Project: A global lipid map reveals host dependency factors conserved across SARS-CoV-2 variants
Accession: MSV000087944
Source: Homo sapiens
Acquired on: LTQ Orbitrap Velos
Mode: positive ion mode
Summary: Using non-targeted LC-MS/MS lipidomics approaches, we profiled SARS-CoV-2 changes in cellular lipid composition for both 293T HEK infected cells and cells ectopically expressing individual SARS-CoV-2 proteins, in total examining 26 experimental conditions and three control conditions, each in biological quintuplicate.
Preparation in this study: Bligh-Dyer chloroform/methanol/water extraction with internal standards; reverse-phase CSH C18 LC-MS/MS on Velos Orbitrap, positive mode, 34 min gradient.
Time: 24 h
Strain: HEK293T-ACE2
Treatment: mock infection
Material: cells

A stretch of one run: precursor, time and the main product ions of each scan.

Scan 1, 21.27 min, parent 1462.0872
abundant (above 30% of base peak) | 603.5365	577.5203
less abundant (5-30%) | 265.2533
low abundance (below 5%) | 339.2916	121.1018	95.0860

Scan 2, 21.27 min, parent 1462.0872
abundant (above 30% of base peak) | 744.4551	718.4032	603.5683	577.5414
less abundant (5-30%) | 743.2708

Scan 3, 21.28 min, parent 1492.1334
abundant (above 30% of base peak) | 774.5790	732.6377
less abundant (5-30%) | 1433.1858	957.7432	772.9053	760.7672	748.5242	747.5974	746.5124	745.5668	744.8101	718.5157	607.5267	606.7070	605.6052	604.5919	603.6310	577.6145

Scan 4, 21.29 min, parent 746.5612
abundant (above 30% of base peak) | 605.5440	184.0742
less abundant (5-30%) | 604.5408	603.5387	185.0778
low abundance (below 5%) | 266.2570	265.2534

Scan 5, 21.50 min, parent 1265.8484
abundant (above 30% of base peak) | 1248.3328	1148.0328	959.0619	447.3730
less abundant (5-30%) | 1247.0706	1236.1362	1221.8757	1220.6173	1154.1564	1003.8276	954.9004	899.9333	799.4673	778.8683	703.8118	497.6540	483.4964	333.3594

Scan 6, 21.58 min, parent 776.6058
abundant (above 30% of base peak) | 184.0344
less abundant (5-30%) | 392.3788	186.0137	185.0121

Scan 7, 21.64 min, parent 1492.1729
abundant (above 30% of base peak) | 774.5757	718.5447
less abundant (5-30%) | 1433.0298	957.7594	788.5464	748.6760	747.5915	746.6105	745.6212	744.6267	732.6893
low abundance (below 5%) | 901.6006	773.2571	760.6574	758.6467

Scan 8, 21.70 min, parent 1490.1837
abundant (above 30% of base peak) | 745.6154	744.6476
less abundant (5-30%) | 928.6975	927.6389	759.6256	758.6167	746.5880

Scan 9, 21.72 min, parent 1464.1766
abundant (above 30% of base peak) | 744.5547	720.5483
less abundant (5-30%) | 927.5651	758.5593	734.6119
low abundance (below 5%) | 903.5343	745.4381

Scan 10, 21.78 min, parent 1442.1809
abundant (above 30% of base peak) | 721.6019	720.5892
less abundant (5-30%) | 904.6284	903.5830	735.6295	734.6215	722.6053
low abundance (below 5%) | 1382.1510

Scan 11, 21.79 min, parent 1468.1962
abundant (above 30% of base peak) | 747.6406	746.6705	721.6307	720.6143
less abundant (5-30%) | 1407.9323	930.7595	929.8335	904.6792	903.7982	761.6451	760.5703	748.6198	746.0084	735.6079	734.5856	722.5873

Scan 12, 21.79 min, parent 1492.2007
abundant (above 30% of base peak) | 746.6553
less abundant (5-30%) | 929.7969	772.5930	771.6418	770.5714	760.6501	747.6437	745.9044	744.6476	721.6117	720.5670
low abundance (below 5%) | 759.8158	722.7037

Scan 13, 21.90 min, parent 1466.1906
abundant (above 30% of base peak) | 746.5797	720.6166
less abundant (5-30%) | 1407.0768	929.5115	903.7263	760.5995	734.5560	719.9377

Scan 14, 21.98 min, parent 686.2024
abundant (above 30% of base peak) | 431.0886	361.0279	360.0305	359.0300	357.0696	356.0720	355.0717	343.0176	341.0191	239.0961	225.0439	221.0854	149.0455
less abundant (5-30%) | 430.0912	429.0908	342.0199	299.0630	285.0108

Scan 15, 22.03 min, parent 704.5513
abundant (above 30% of base peak) | 341.2969	340.2940	339.2905
less abundant (5-30%) | 366.2681	365.2661	364.2623	315.2805	314.2783	313.2745	267.2882	266.2847
low abundance (below 5%) | 268.2919	97.1013	95.0858

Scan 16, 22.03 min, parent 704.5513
abundant (above 30% of base peak) | 686.6417	366.2925	365.2930	364.3089	340.3350
less abundant (5-30%) | 685.6650	392.3345	391.2804	390.3513	341.3123	339.3176

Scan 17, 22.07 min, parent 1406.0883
abundant (above 30% of base peak) | 704.5404	703.5275	702.6530	701.9767	365.3615	364.3185
less abundant (5-30%) | 926.5886	925.6722	924.8500	924.0740	685.0070	563.4819	562.5911	561.5605	340.3651	339.1909
low abundance (below 5%) | 706.1936

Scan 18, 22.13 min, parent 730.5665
abundant (above 30% of base peak) | 341.2970	340.2942	339.2908
less abundant (5-30%) | 392.2841	391.2823	390.2783	293.3045	292.3002
low abundance (below 5%) | 184.0739	109.1017

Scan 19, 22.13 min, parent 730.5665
abundant (above 30% of base peak) | 392.2869	391.3032	390.2912
less abundant (5-30%) | 712.5787	711.5306	341.3049	340.3228	339.2733

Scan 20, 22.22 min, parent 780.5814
abundant (above 30% of base peak) | 762.5534	394.3010	393.3003	392.2805	389.2768	388.3183
less abundant (5-30%) | 721.6668	639.6635	387.2966

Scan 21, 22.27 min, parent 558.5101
abundant (above 30% of base peak) | 541.3367	523.6168	313.2853	285.1768
less abundant (5-30%) | 540.4183	522.8582
low abundance (below 5%) | 542.0115

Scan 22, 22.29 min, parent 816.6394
abundant (above 30% of base peak) | 184.0070
less abundant (5-30%) | 186.0215	185.0443

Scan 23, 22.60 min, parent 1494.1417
abundant (above 30% of base peak) | 607.5593	606.5563	605.5530
less abundant (5-30%) | 265.2532	184.0743	95.0859

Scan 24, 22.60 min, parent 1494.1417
abundant (above 30% of base peak) | 747.5164	746.4786	607.5763	606.5703	605.5938
less abundant (5-30%) | 748.5807
low abundance (below 5%) | 604.7593

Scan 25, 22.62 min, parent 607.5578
abundant (above 30% of base peak) | 607.5536	551.2972	267.2476	266.2269	265.2151
less abundant (5-30%) | 589.4744	533.3609	495.3155	322.2847	321.3775	269.2648	268.2473	249.3043	248.2473	247.2813	151.1062	137.0745	135.1737

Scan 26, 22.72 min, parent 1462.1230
abundant (above 30% of base peak) | 746.5238	605.5552
less abundant (5-30%) | 745.2204	716.4780	378.2880
low abundance (below 5%) | 996.9762	982.9675

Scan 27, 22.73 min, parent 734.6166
abundant (above 30% of base peak) | 593.5837
less abundant (5-30%) | 716.6539	555.5128	537.5632	184.0762
low abundance (below 5%) | 554.8176

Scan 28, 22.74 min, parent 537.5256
abundant (above 30% of base peak) | 281.2164	263.2639	225.2127
less abundant (5-30%) | 520.3140	519.4476	481.3495	477.4639	279.9970	239.2737	207.2563	183.1756	169.1405	155.1952	151.1781	141.1554	137.1252	127.1248	123.1093

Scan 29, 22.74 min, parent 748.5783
abundant (above 30% of base peak) | 607.6131	606.6946	184.0108
less abundant (5-30%) | 605.5988

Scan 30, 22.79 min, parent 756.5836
abundant (above 30% of base peak) | 738.6320	615.5355	394.3622	393.3362	392.3288	366.3008	365.2855	364.2822
less abundant (5-30%) | 737.7943	713.5505	391.3572	363.4109
low abundance (below 5%) | 266.3044

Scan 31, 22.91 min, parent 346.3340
abundant (above 30% of base peak) | 272.2954	254.2882
less abundant (5-30%) | 271.2285	172.1381	150.1750	149.1596	135.0511	121.1388	96.0552	95.1321
low abundance (below 5%) | 163.1795	136.1778	130.1319	112.0651	98.1284

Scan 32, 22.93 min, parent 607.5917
abundant (above 30% of base peak) | 551.2264
less abundant (5-30%) | 589.5672	572.6754	551.9096	495.2557
low abundance (below 5%) | 590.5546	342.3909

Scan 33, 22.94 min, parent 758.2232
abundant (above 30% of base peak) | 415.0385	359.0301	355.0716	341.0193	299.0630	281.0523	225.0439	221.0854	149.0455
less abundant (5-30%) | 475.0053	429.0906	344.9780	326.9672	285.0109	239.0960	184.0742	167.0562	147.0662

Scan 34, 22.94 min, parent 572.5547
abundant (above 30% of base peak) | 273.2824	272.2539	226.1935	225.1614
less abundant (5-30%) | 497.4744	329.3769	328.3311	300.2592	299.2695	255.2751	254.2801	150.0968	137.1521	136.1516	135.1355	123.0549	121.1130
low abundance (below 5%) | 227.2341

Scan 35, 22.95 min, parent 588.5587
abundant (above 30% of base peak) | 570.5923	346.3765	299.2647
less abundant (5-30%) | 569.6549	568.6572	345.3992	300.2910	290.3258	272.3220	271.3391	243.2497	225.1977
low abundance (below 5%) | 571.2542

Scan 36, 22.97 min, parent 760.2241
abundant (above 30% of base peak) | 417.0367	415.0386	361.0281	359.0304	357.0697	355.0720	301.0608	300.0636	299.0631	281.0523	225.0441	221.0853	184.0742	149.0455
less abundant (5-30%) | 431.0888	416.0391	360.0304	283.0502

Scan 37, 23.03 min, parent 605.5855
abundant (above 30% of base peak) | 587.7079	341.3525	265.2754	264.3104
less abundant (5-30%) | 588.6426	587.0465	575.7461	561.6406	549.3589	491.4152	321.3758	293.2650	249.2663	239.2211	179.1618	151.1341	139.1584	135.0741

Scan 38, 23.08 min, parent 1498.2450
abundant (above 30% of base peak) | 749.6575	748.6401
less abundant (5-30%) | 932.6791	931.7181	763.6817	762.6633	750.6537

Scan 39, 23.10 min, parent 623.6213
abundant (above 30% of base peak) | 567.2947	565.4277
less abundant (5-30%) | 606.5803	605.4927	563.5856	511.3676	313.2937

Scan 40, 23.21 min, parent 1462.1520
abundant (above 30% of base peak) | 732.5955	731.6102	730.5902
less abundant (5-30%) | 982.9113	981.8248	980.9602	954.8247	953.7771	590.6006	589.6414	393.3994	392.3453	367.3304	365.2722	364.3045	339.3699
low abundance (below 5%) | 729.7295	591.4808

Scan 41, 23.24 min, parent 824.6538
abundant (above 30% of base peak) | 683.5814	184.0383
less abundant (5-30%) | 806.6511	765.6219

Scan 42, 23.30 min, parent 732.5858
abundant (above 30% of base peak) | 341.2971	340.2942	339.2908
less abundant (5-30%) | 591.5733	394.3001	393.2979	392.2930	369.3287	368.3253	367.3220	295.3203	294.3165	184.0742	95.0860
low abundance (below 5%) | 336.3275	121.1016	109.1016	97.1014

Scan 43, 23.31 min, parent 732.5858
abundant (above 30% of base peak) | 591.5878	393.3450	392.3423
less abundant (5-30%) | 714.6275	713.6369	394.3312	365.3247	364.2975	340.3306	339.3224
low abundance (below 5%) | 368.3771	341.3338

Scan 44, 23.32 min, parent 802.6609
abundant (above 30% of base peak) | 183.9915
less abundant (5-30%) | 784.8368	759.4577	186.0727	185.0219

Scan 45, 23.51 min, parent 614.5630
abundant (above 30% of base peak) | 264.2673	262.2547	250.2538
less abundant (5-30%) | 484.1675	427.8911	419.4854	352.0879	350.6620	250.2035	248.2372	234.9961	202.1100	184.0732	151.8907	143.1517	125.0491

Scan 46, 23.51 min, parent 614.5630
abundant (above 30% of base peak) | 596.6034
less abundant (5-30%) | 597.6254	584.6879	579.6780	578.9701	558.5664	539.9269	538.1615	341.3529	315.3858	314.2971	313.3550	262.3073
low abundance (below 5%) | 561.5255	557.4874	544.2155	340.2639	339.3830

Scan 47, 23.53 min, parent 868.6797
abundant (above 30% of base peak) | 184.0320
less abundant (5-30%) | 850.8415

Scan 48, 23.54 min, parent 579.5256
abundant (above 30% of base peak) | 314.2983	266.2633	265.2613	240.2380	239.2395
less abundant (5-30%) | 504.5378	322.2938	321.2628	313.3312	267.2466	248.2733	247.2513	165.1696	151.1268	149.1060	137.1026	135.0354	123.0743

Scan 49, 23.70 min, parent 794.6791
abundant (above 30% of base peak) | 265.2732	264.2698
less abundant (5-30%) | 616.6329	614.6192	283.2838	282.2805	266.2764	253.2732	252.2699
low abundance (below 5%) | 632.6280

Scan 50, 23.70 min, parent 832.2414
abundant (above 30% of base peak) | 355.0715	299.0630	184.0741
less abundant (5-30%) | 429.0903	415.0384	359.0299	341.0193	285.0107	281.0522	239.0960	225.0439	221.0853	185.0777	167.0561	149.0455
low abundance (below 5%) | 489.0571	400.9863

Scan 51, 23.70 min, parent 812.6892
abundant (above 30% of base peak) | 184.0739
less abundant (5-30%) | 592.2864	558.7707	520.0772	464.0794	407.7567	397.9700	381.4654	348.7816	327.1746	265.9388	206.9588	176.9819	150.1288	126.0899	121.9062	98.1060

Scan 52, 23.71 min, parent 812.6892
abundant (above 30% of base peak) | 794.6904	671.6621
less abundant (5-30%) | 795.5850	777.0827	766.9374	753.5215	632.8447	518.3464	432.4174	184.1424
low abundance (below 5%) | 613.8194

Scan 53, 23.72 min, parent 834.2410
abundant (above 30% of base peak) | 357.0696	356.0723	355.0718	299.0632	281.0525	239.0962	221.0854	149.0456
less abundant (5-30%) | 417.0372	415.0378	361.0283	360.0306	359.0302	301.0605	300.0638	285.0111	283.0500	225.0441

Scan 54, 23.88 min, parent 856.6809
abundant (above 30% of base peak) | 184.0490
less abundant (5-30%) | 838.8749	837.8723

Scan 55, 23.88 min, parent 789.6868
abundant (above 30% of base peak) | 184.0438
less abundant (5-30%) | 771.7660	648.7158

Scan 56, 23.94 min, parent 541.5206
abundant (above 30% of base peak) | 541.5133	524.3799	523.4572
less abundant (5-30%) | 513.3835	509.9376	506.3658	505.3920	495.3046	483.3907	482.3929	481.3705	479.4782	467.3798	311.3118	299.2251	219.0947	190.9916	137.0852

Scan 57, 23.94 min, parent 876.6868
abundant (above 30% of base peak) | 735.6110	184.0025
less abundant (5-30%) | 858.7795	857.8761	816.7246	691.7574	526.3371
low abundance (below 5%) | 859.6366

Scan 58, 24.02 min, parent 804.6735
abundant (above 30% of base peak) | 184.0164
less abundant (5-30%) | 786.8731	761.4703	186.1058	185.0164

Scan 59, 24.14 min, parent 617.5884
abundant (above 30% of base peak) | 599.5460	307.2657
less abundant (5-30%) | 587.7360	279.2385	265.2331	264.2769	251.2342	250.2968
low abundance (below 5%) | 581.5304	293.2152

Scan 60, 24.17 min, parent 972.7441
abundant (above 30% of base peak) | 954.8605	953.8913
less abundant (5-30%) | 955.8201	937.0275	936.0266	926.9114	925.8336	913.9526	912.7942	911.8294	910.9049	909.8512	884.8827	883.8633	872.8120	736.6333	718.6028	708.4618

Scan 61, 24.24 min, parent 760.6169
abundant (above 30% of base peak) | 396.3570	184.0741
less abundant (5-30%) | 619.6036	397.3601	395.3531	369.3286	368.3260	367.3220	365.2663	341.2979	340.2944	339.2912

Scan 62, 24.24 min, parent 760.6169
abundant (above 30% of base peak) | 619.5918
less abundant (5-30%) | 742.6346	422.3436	421.3509	420.3375	397.4274	396.3726	393.3278	392.3318	366.2640	365.2720	364.2450
low abundance (below 5%) | 395.3842	394.3224

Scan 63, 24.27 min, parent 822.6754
abundant (above 30% of base peak) | 184.0125
less abundant (5-30%) | 804.7351

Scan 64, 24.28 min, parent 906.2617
abundant (above 30% of base peak) | 429.0906	359.0300	355.0717	341.0194	299.0631	281.0523	239.0961	225.0439	221.0854	149.0455
less abundant (5-30%) | 418.9972	415.0386	400.9865	360.0304	356.0722	344.9782	285.0110	167.0562

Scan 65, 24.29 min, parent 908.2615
abundant (above 30% of base peak) | 361.0284	360.0306	359.0302	357.0699	356.0723	355.0716	341.0193	299.0631	285.0107	281.0526	239.0961	225.0440	221.0855	149.0456
less abundant (5-30%) | 431.0882	429.0904	343.0174	342.0199

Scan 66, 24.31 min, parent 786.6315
abundant (above 30% of base peak) | 768.7338	645.6209	394.3291	393.3223	392.2964
less abundant (5-30%) | 768.0809	395.4332	391.3680	184.0759
low abundance (below 5%) | 726.8258	390.4002

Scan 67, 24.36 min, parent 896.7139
abundant (above 30% of base peak) | 878.8772	183.9871
less abundant (5-30%) | 877.9157	837.7034	836.6761
low abundance (below 5%) | 632.6169

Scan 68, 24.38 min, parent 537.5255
abundant (above 30% of base peak) | 297.2620	281.1736	225.1860
less abundant (5-30%) | 519.4927	239.2184	183.1810	169.1368	155.1165	141.0355	137.1002	127.1001	113.0861	99.1360

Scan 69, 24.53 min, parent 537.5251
abundant (above 30% of base peak) | 519.3351	297.3057	281.2222	263.2778	225.1062	155.0808
less abundant (5-30%) | 520.1711	501.5196	477.4582	257.1937	239.2111	183.1845	169.1736	165.1901	141.1554	127.1380	113.0819	99.1194

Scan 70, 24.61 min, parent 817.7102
abundant (above 30% of base peak) | 184.0002
less abundant (5-30%) | 817.7103	799.7849	799.0813	186.1043	185.0098

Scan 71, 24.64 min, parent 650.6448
abundant (above 30% of base peak) | 632.5814	594.3845
less abundant (5-30%) | 633.5999	614.6102	593.3624	590.6428	562.6495	538.3732

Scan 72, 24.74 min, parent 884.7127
abundant (above 30% of base peak) | 866.8145	865.8054	184.0089
less abundant (5-30%) | 867.8220	824.7832
low abundance (below 5%) | 847.9477	823.8024

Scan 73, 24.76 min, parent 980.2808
abundant (above 30% of base peak) | 415.0384	359.0300	355.0716	341.0193	299.0630	285.0109	281.0522	239.0960	225.0439	221.0853	149.0455
less abundant (5-30%) | 475.0052	429.0904	418.9970	400.9860	344.9780	207.0330	167.0562

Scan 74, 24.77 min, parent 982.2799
abundant (above 30% of base peak) | 415.0388	361.0283	360.0304	359.0304	357.0695	356.0721	355.0717	341.0195	301.0610	300.0637	299.0632	281.0523	239.0960	225.0439	221.0855	149.0456
less abundant (5-30%) | 285.0114	167.0563
